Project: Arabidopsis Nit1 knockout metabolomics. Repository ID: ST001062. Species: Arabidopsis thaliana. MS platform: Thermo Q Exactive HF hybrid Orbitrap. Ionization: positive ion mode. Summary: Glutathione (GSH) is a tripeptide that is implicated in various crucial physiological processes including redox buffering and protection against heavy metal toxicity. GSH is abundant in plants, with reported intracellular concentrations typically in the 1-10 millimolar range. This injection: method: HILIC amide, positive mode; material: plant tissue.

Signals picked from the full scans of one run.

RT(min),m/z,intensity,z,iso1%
5.01,177.0660,2.1e6,-,-
5.01,60.0810,1.5e6,-,-
5.01,191.1432,1.3e6,-,-
5.01,170.1000,1.2e6,-,-
5.02,138.1278,5.7e6,-,-
5.02,218.1034,5.6e6,-,-
5.02,478.1239,4.7e6,-,-
5.02,570.2184,3.6e6,1,42
5.02,104.3992,2.8e6,-,-
5.02,420.1490,1.4e6,-,-
5.03,102.8219,2.4e6,-,-
5.03,103.8146,2.3e6,-,-
5.03,104.4003,2.3e6,-,-
5.03,105.4163,2.2e6,-,-
5.03,355.1179,1.5e6,-,-
5.04,130.0652,9.1e6,-,-
5.04,112.0758,6.9e6,-,-
5.04,108.1321,2.4e6,-,-
5.04,374.1448,1.3e6,-,-
5.04,104.1134,3.3e6,-,-
5.04,104.0889,2.3e6,-,-
5.04,225.0760,1.3e6,-,-
5.05,373.1285,3.9e6,-,-
5.05,526.1924,1.6e6,-,-
5.05,105.4178,1.1e6,-,-
5.06,70.0652,5.3e6,-,-
5.06,474.2338,3.0e6,1,28
5.07,116.0706,3.9e6,-,-
5.08,141.0005,2.2e6,-,-
5.08,232.1197,1.2e6,-,-
5.09,100.0758,9.0e6,-,-
5.09,496.1059,7.5e6,1,20
5.09,117.0574,3.4e6,1,10
5.09,513.1326,2.5e6,1,29
5.09,189.0483,1.3e6,-,-
5.09,104.1038,1.3e6,-,-
5.09,99.7784,1.1e6,-,-
5.10,206.0511,7.7e6,-,-
5.10,205.0432,5.2e6,1,7
5.10,479.0792,5.1e6,1,20
5.10,177.0482,2.8e6,-,-
5.10,175.1152,2.6e6,1,14
5.10,319.1444,2.2e6,1,15
5.10,147.0553,1.6e6,-,-
5.10,558.1909,2.7e6,-,-
5.11,158.0737,1.9e6,-,-
5.11,158.0751,1.6e6,-,-
5.11,433.1133,1.4e6,1,24
5.12,579.1713,4.5e6,1,30
5.13,70.0652,8.0e6,-,-
5.13,140.0707,5.8e6,-,-
5.13,116.0707,6.7e6,-,-
5.13,176.1106,3.3e6,-,-
5.13,639.2612,1.4e6,1,25
5.14,196.0462,8.2e6,1,5
5.14,342.1162,4.1e6,1,13
5.14,358.0902,2.3e6,1,17
5.14,364.1717,1.6e6,-,-
5.14,160.0850,1.4e6,-,-
5.15,162.0947,2.6e6,1,11
5.15,454.1711,1.5e6,1,28
5.15,92.0370,1.2e6,-,-
5.15,116.0707,6.8e6,-,-
5.15,124.1122,2.2e6,-,-
5.15,481.1347,2.2e6,-,-
5.15,353.1713,1.5e6,1,21
5.16,208.0826,1.8e6,1,11
5.16,204.0874,1.7e6,-,-
5.16,370.1354,1.7e6,1,14
5.17,88.0758,3.4e6,-,-
5.17,254.0847,2.6e6,1,13
5.17,416.1375,2.6e6,1,26
5.17,132.0478,2.4e6,-,-
5.17,249.1158,1.9e6,1,12
5.18,72.0809,1.3e6,-,-
5.19,293.1168,7.0e6,1,12
5.19,162.0550,4.4e6,-,-
5.20,506.1662,7.2e6,1,27
5.20,88.0758,3.5e6,1,6
5.20,118.0652,2.6e6,-,-
5.20,326.1236,2.4e6,1,18
5.20,558.2815,2.2e6,1,33
5.20,301.1397,2.0e6,1,16
5.20,146.9804,1.3e6,-,-
5.20,303.1272,1.2e6,1,14
5.20,284.1342,1.1e6,-,-
5.20,182.0305,1.4e6,-,-
5.20,520.3404,1.4e6,1,27
5.22,191.1432,2.5e6,1,12
5.22,457.2072,2.5e6,1,22
5.22,73.0649,2.3e6,-,-
5.22,209.1538,1.8e6,-,-
5.22,133.1013,1.6e6,1,11
5.22,474.2338,1.3e6,1,26
5.23,162.0550,6.1e6,1,15
5.23,525.3639,1.1e6,-,-
5.23,117.0574,2.6e6,-,-
5.23,145.0496,1.8e6,1,9
5.24,252.0902,2.8e6,1,12
5.24,85.0285,1.6e6,-,-
5.24,518.3248,1.3e6,-,-
5.24,97.0285,1.1e6,-,-
5.25,213.0364,5.6e6,1,6
5.25,308.1341,2.9e6,-,-
5.26,166.0725,1.2e6,-,-
5.27,153.1275,9.1e6,1,11
5.27,117.0574,7.6e6,1,9
5.27,558.1910,5.7e6,1,34
5.27,177.0482,5.6e6,1,10
5.27,131.0686,5.1e6,1,4
5.27,513.1326,5.1e6,1,23
5.27,319.1444,4.7e6,1,25
5.27,368.2282,3.8e6,1,20
5.27,147.0554,2.9e6,-,-
5.27,381.1119,2.9e6,1,19
5.27,189.0482,2.7e6,1,11
5.27,99.7784,2.4e6,-,-
5.27,99.7805,1.4e6,-,-
5.27,132.0445,1.4e6,-,-
5.27,219.0589,1.3e6,-,-
5.27,162.0373,1.2e6,-,-
5.27,144.0684,1.1e6,-,-
5.28,145.0524,2.1e6,-,-
5.28,202.1804,1.1e6,1,8
5.28,96.0444,4.0e6,-,-
5.28,278.0695,2.0e6,1,15
5.29,289.0920,4.0e6,1,13
5.29,127.0391,2.6e6,-,-
5.29,448.1816,2.4e6,1,18
5.29,404.1950,1.8e6,1,18
5.29,207.1052,1.8e6,1,10
5.30,324.1477,3.9e6,1,14
5.30,314.1811,3.1e6,1,11
5.30,269.1021,2.1e6,1,11
5.30,225.1156,1.2e6,-,-
5.31,102.1278,3.6e6,-,-
5.32,208.0826,6.7e6,1,9
5.32,96.0444,6.3e6,1,5
5.32,520.3402,2.5e6,1,29
5.32,308.1243,1.2e6,1,15
5.32,350.1271,1.1e6,1,19
5.33,346.1500,9.2e6,1,17
5.33,370.1355,5.2e6,1,16
5.33,170.1401,3.0e6,1,7
5.33,66.1155,2.6e6,-,-
5.33,68.1296,2.4e6,-,-
5.33,190.0719,1.1e6,-,-
5.33,496.3402,2.6e6,1,29
5.33,84.1260,1.4e6,-,-
5.34,254.0847,8.0e6,1,12
5.34,416.1377,7.0e6,1,20
5.34,287.1240,5.7e6,1,15
5.34,132.0478,5.7e6,1,4
5.34,558.2814,2.4e6,1,33
5.34,513.1200,1.3e6,1,22
5.35,294.0975,3.1e6,1,14
5.35,516.1715,2.3e6,1,27
5.35,518.3246,2.1e6,1,28
5.35,116.0707,1.4e6,-,-
5.35,125.0711,1.3e6,-,-
5.36,464.2131,3.1e6,1,21
5.36,807.3452,2.2e6,1,43
5.36,99.0553,1.8e6,-,-
5.36,148.0605,1.6e6,-,-
5.37,100.0758,8.5e6,-,-
5.37,76.0758,1.3e6,-,-
5.37,174.1126,1.2e6,-,-
5.37,127.0728,1.2e6,-,-
5.38,298.1499,9.3e6,-,-
5.38,88.0758,7.3e6,1,6
5.38,303.1053,3.4e6,1,13
5.40,134.0812,5.5e6,1,6
5.40,81.0448,4.6e6,-,-
5.40,232.1294,2.5e6,-,-
5.40,144.0656,1.3e6,-,-
5.40,252.1087,2.3e6,1,11
5.40,138.0912,2.2e6,-,-
5.40,414.1616,1.6e6,1,14
5.40,247.0748,1.2e6,-,-
5.40,439.1346,1.1e6,-,-
5.41,310.1473,7.2e6,1,19
5.41,363.0688,7.0e6,1,20
5.41,488.1400,2.7e6,1,27
5.41,703.1488,2.5e6,1,30
5.42,174.0551,2.4e6,-,-
5.43,531.1283,5.9e6,-,-
5.43,191.0486,5.6e6,-,-
5.44,90.0914,6.0e6,-,-
5.44,118.0321,4.2e6,-,-
5.44,340.0790,3.9e6,-,-
5.44,154.0863,1.3e6,-,-
5.44,316.1390,1.1e6,-,-
5.44,179.0704,1.1e6,-,-
5.45,91.0543,5.1e6,1,5
5.45,88.0758,4.3e6,-,-
5.45,366.1777,1.6e6,-,-
5.45,147.0441,8.0e6,1,12
5.45,240.0690,6.3e6,1,9
5.45,89.5282,5.8e6,-,-
5.45,119.0492,5.2e6,1,8
